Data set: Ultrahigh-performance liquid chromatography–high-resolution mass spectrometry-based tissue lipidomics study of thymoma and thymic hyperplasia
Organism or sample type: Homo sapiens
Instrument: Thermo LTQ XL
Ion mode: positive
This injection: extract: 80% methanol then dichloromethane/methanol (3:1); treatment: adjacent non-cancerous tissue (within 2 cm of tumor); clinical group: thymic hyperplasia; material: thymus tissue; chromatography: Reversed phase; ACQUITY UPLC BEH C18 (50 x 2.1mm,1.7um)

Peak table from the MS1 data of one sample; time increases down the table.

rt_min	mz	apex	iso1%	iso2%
0.95	384.359	1.6e4	-	-
0.95	501.333	1.5e4	-	-
0.95	429.317	8.7e3	-	-
0.95	300.230	8.2e3	-	-
0.97	485.359	3.5e4	24	30
0.97	480.307	3.5e4	-	-
0.97	427.355	3.0e4	28	-
0.97	242.248	1.2e4	-	-
0.98	328.321	8.2e4	11	-
0.98	312.363	6.4e4	14	-
0.98	445.366	3.1e4	39	-
0.98	122.096	1.8e4	-	-
0.98	427.359	1.8e4	-	-
0.98	443.334	1.2e4	-	-
0.98	280.242	1.2e4	-	-
0.98	716.549	1.1e4	-	-
0.98	459.307	1.0e4	-	-
0.98	569.228	1.0e4	-	-
0.98	559.457	8.8e3	-	-
0.98	768.688	8.7e3	-	-
1.00	280.247	2.8e4	-	-
1.00	601.333	2.7e4	35	-
1.00	618.359	2.3e4	40	-
1.00	423.305	1.9e4	-	-
1.00	480.343	1.6e4	-	-
1.00	920.482	1.0e4	76	-
1.00	548.369	1.0e4	-	-
1.00	703.593	9.0e3	-	-
1.00	760.576	8.0e3	-	-
1.00	365.219	7.7e3	-	-
1.00	468.323	7.3e3	-	-
1.00	356.315	7.1e3	-	-
1.01	581.500	8.0e4	45	-
1.01	619.497	6.5e4	35	-
1.01	628.497	3.0e4	40	-
1.01	643.470	2.8e4	46	-
1.01	627.493	1.7e4	-	-
1.01	468.357	1.6e4	33	-
1.01	857.745	1.3e4	107	-
1.01	675.487	1.3e4	-	-
1.01	338.334	1.2e4	-	-
1.01	481.311	1.0e4	-	-
1.01	689.538	9.9e3	-	-
1.03	661.544	6.4e4	40	-
1.03	350.326	5.4e4	12	-
1.03	414.393	2.6e4	-	-
1.03	583.322	2.5e4	44	-
1.03	560.503	1.8e4	-	-
1.03	647.492	1.6e4	-	-
1.03	286.271	1.5e4	-	-
1.03	906.749	1.4e4	85	-
1.03	718.118	1.3e4	133	-
1.03	809.466	1.2e4	-	-
1.03	139.882	1.1e4	-	-
1.03	663.603	1.1e4	53	-
1.03	781.470	1.1e4	-	-
1.03	530.211	8.7e3	-	-
1.03	436.224	7.4e3	-	-
1.05	314.342	6.3e4	14	-
1.05	364.215	5.5e4	-	-
1.05	540.446	4.2e4	24	-
1.05	245.227	2.6e4	-	-
1.05	376.318	2.5e4	24	-
1.05	530.404	2.4e4	-	-
1.05	559.564	2.3e4	-	-
1.05	559.553	2.0e4	-	-
1.05	559.481	1.9e4	-	-
1.05	922.725	1.9e4	60	-
1.05	358.376	1.8e4	-	-
1.05	672.523	1.7e4	-	-
1.05	559.491	1.7e4	-	-
1.05	482.358	1.6e4	-	-
1.05	912.698	1.2e4	-	-
1.05	348.238	1.1e4	-	-
1.05	470.340	1.1e4	-	-
1.05	396.232	7.2e3	-	-
1.06	325.321	3.4e4	-	-
1.06	408.292	3.0e4	21	-
1.06	456.289	3.0e4	21	-
1.06	547.519	2.2e4	42	-
1.06	454.388	2.0e4	-	-
1.06	442.346	1.2e4	-	-
1.06	130.086	7.6e3	-	-
1.08	496.420	5.7e4	20	-
1.08	171.149	5.4e4	-	-
1.08	526.313	3.2e4	31	-
1.08	584.472	2.8e4	49	-
1.08	268.264	2.3e4	-	-
1.08	464.312	2.2e4	-	-
1.08	294.279	1.8e4	-	-
1.08	508.375	1.5e4	-	-
1.08	214.090	1.1e4	-	-
1.08	297.284	8.8e3	-	-
1.08	245.216	8.3e3	-	-
1.09	357.311	1.4e4	-	-
1.09	250.956	1.3e4	-	-
1.11	452.394	5.4e4	-	-
1.11	372.347	4.8e4	17	-
1.12	408.368	3.4e4	-	-
1.12	172.076	9.1e3	-	-
